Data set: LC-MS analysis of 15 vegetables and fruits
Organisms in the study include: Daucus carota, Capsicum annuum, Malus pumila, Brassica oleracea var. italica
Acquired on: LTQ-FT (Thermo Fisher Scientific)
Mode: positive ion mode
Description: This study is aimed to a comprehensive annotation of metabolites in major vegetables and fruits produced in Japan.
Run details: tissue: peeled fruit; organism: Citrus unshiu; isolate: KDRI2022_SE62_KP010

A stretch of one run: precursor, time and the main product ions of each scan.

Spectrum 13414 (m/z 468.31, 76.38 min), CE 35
184.00:36 185.01:9 450.39:45 451.40:100

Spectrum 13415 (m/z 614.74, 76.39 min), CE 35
393.52:33 482.23:32 510.66:51 553.46:34 555.31:100 556.47:46 558.25:32 582.19:32 596.26:85 597.25:87

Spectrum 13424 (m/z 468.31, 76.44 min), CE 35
184.05:31 450.35:100

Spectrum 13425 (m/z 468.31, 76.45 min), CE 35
184.01:48 185.01:9 450.37:71 451.38:100

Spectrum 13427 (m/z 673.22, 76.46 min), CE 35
361.64:100 407.33:55 437.21:28 481.14:27 579.46:28 627.89:36 640.76:31 655.14:86 655.86:28 663.75:44

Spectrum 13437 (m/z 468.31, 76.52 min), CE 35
183.99:44 185.04:9 450.39:64 451.33:100

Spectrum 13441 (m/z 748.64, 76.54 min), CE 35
415.40:44 502.49:36 551.39:41 591.05:38 648.42:73 666.46:46 711.91:34 727.47:45 730.09:100 732.26:42

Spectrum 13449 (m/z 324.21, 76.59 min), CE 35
268.17:100

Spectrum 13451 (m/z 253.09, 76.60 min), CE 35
150.95:55 151.99:63 161.93:15 175.98:17 205.88:28 210.14:25 218.06:15 225.93:33 236.12:100 239.05:20

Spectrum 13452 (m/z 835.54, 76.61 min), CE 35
279.24:51 310.23:30 385.29:35 420.70:37 516.18:79 577.27:54 743.23:43 774.51:31 803.54:59 817.04:100

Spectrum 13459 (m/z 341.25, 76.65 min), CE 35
307.32:4 325.25:100

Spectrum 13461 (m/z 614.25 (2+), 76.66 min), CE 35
226.76:30 255.19:19 510.74:36 537.17:53 555.30:100 556.28:28 567.85:25 596.27:69 597.48:24 939.39:29

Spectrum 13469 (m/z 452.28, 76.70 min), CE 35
196.15:4 280.25:3 311.22:73 332.51:9 364.40:4 390.98:5 394.25:4 434.22:100 435.18:4 452.07:11

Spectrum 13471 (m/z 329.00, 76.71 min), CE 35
98.89:6 174.86:20 176.85:11 250.87:49 252.97:100 282.27:3 288.01:8 310.24:43 311.18:12

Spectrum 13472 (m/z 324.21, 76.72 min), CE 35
212.07:3 268.13:100

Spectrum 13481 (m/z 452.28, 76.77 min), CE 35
311.27:64 332.55:10 333.90:5 391.12:3 406.12:9 434.19:100 435.25:4 452.12:15

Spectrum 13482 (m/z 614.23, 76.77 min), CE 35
283.21:20 425.82:17 541.20:14 555.40:100 556.29:35 567.71:17 573.26:15 595.68:22 596.45:56 597.35:29

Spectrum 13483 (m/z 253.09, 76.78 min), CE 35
150.87:54 152.02:45 176.06:26 205.97:19 210.16:32 218.05:20 226.04:29 236.08:100 239.02:26 253.07:25

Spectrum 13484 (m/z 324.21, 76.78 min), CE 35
212.00:4 268.14:100

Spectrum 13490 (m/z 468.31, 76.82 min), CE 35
184.09:35 450.34:100

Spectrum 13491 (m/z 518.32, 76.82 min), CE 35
184.04:100 500.38:80

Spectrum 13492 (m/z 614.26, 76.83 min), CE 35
513.26:10 539.43:9 553.32:10 555.29:100 556.31:16 572.49:24 577.62:17 580.62:9 596.33:32 597.28:9

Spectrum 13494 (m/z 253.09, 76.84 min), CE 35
150.99:52 152.02:56 176.00:18 206.08:19 210.14:13 218.15:13 226.20:27 236.01:100 239.18:17 253.12:15

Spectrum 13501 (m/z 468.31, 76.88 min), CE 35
184.10:34 450.35:100

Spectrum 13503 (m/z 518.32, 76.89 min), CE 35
184.05:84 500.37:100

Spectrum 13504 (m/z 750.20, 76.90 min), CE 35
450.21:53 635.73:77 656.61:44 661.32:38 689.46:80 690.66:42 709.81:39 717.38:100 731.52:69 733.65:41

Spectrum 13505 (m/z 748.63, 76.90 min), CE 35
451.27:79 482.62:41 500.20:40 574.59:38 619.36:100 644.61:45 669.61:56 688.05:48 702.04:65 731.62:83

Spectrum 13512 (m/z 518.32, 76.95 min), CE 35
184.00:50 500.38:100

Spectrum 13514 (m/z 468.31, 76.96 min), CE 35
184.03:29 450.35:100

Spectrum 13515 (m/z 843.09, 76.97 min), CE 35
293.34:98 425.05:71 532.65:85 620.45:55 653.02:73 670.87:100 680.25:80 824.35:90 825.83:48 827.44:52

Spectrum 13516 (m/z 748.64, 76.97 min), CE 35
350.41:12 403.44:18 563.51:15 618.52:56 653.38:14 660.62:12 701.92:14 712.50:33 730.10:100 731.31:24

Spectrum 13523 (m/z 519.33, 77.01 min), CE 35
184.06:41 185.08:6 500.37:25 501.37:100

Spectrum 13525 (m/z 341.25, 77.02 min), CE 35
307.33:5 325.23:100

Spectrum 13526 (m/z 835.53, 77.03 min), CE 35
309.34:51 547.05:46 549.31:47 575.77:56 616.75:81 705.36:100 747.52:45 781.61:50 789.35:65 817.42:51

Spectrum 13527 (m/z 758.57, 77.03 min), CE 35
318.31:58 502.78:96 531.20:56 555.07:74 637.41:61 696.01:59 731.32:63 734.86:63 740.03:100 741.57:66

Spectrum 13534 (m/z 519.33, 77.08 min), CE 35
183.98:31 184.97:9 500.41:21 501.40:100

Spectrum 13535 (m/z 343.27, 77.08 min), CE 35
307.33:3 324.35:4 325.26:100

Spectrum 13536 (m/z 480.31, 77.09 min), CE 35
184.09:36 462.32:100 480.25:5

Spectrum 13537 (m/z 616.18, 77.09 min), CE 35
543.24:5 557.24:100 558.28:34 598.28:4

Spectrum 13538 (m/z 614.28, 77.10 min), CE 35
540.34:8 541.32:10 555.27:100 556.33:59 565.33:7 568.18:12 572.50:12 573.44:11 596.11:11 597.18:8

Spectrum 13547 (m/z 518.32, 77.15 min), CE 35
184.02:36 185.13:7 500.57:32 501.45:100

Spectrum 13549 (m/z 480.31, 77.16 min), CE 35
183.99:43 462.36:100

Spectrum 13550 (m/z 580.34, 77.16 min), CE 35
178.90:85 233.02:14 273.28:14 305.22:18 308.15:100 331.30:9 348.35:28 451.20:94 505.37:32 562.42:18

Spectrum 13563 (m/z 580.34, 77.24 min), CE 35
179.02:100 233.07:18 273.25:18 305.24:22 308.08:94 331.30:10 348.32:25 451.17:81 505.25:18 562.52:10

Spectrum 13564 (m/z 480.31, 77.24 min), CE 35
184.06:40 462.34:100

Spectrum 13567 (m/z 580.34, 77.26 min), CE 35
179.01:100 217.11:11 233.02:15 273.21:18 305.28:21 308.10:90 348.25:25 451.19:78 452.32:17 505.38:16

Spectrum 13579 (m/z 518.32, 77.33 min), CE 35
184.05:33 500.44:100

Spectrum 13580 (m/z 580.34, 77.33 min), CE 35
178.98:97 233.09:23 273.17:15 305.24:24 308.08:100 348.21:29 434.38:8 451.28:78 505.26:17 562.41:13

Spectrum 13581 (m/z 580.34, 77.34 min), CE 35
178.95:100 233.02:14 273.21:19 305.32:20 308.07:95 348.21:19 451.20:81 452.29:13 505.31:14 562.40:10

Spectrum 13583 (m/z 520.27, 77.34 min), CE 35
183.99:30 185.01:8 335.25:35 501.36:100 502.42:29

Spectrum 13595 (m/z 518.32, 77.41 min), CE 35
184.01:29 500.38:100

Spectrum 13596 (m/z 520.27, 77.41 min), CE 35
184.04:33 185.03:7 335.28:52 501.36:100 502.36:28

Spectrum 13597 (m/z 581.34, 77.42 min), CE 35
178.91:100 233.10:14 273.25:26 305.23:21 308.07:97 309.09:10 348.29:25 451.17:81 452.27:15 505.27:15

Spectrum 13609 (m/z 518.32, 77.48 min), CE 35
183.98:35 500.44:100

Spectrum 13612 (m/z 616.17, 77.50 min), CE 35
543.17:5 557.23:100 558.26:33 598.30:4

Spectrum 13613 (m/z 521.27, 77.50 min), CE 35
184.26:4 335.31:22 336.26:100 502.31:8 503.30:28

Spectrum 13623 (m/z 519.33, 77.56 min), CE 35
184.02:43 185.00:8 500.39:45 501.37:100

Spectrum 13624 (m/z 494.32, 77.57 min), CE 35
184.00:100 476.34:53

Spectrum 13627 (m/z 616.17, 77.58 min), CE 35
543.28:4 557.25:100 558.26:33 598.26:4

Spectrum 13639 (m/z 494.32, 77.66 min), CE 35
183.99:100 476.37:55
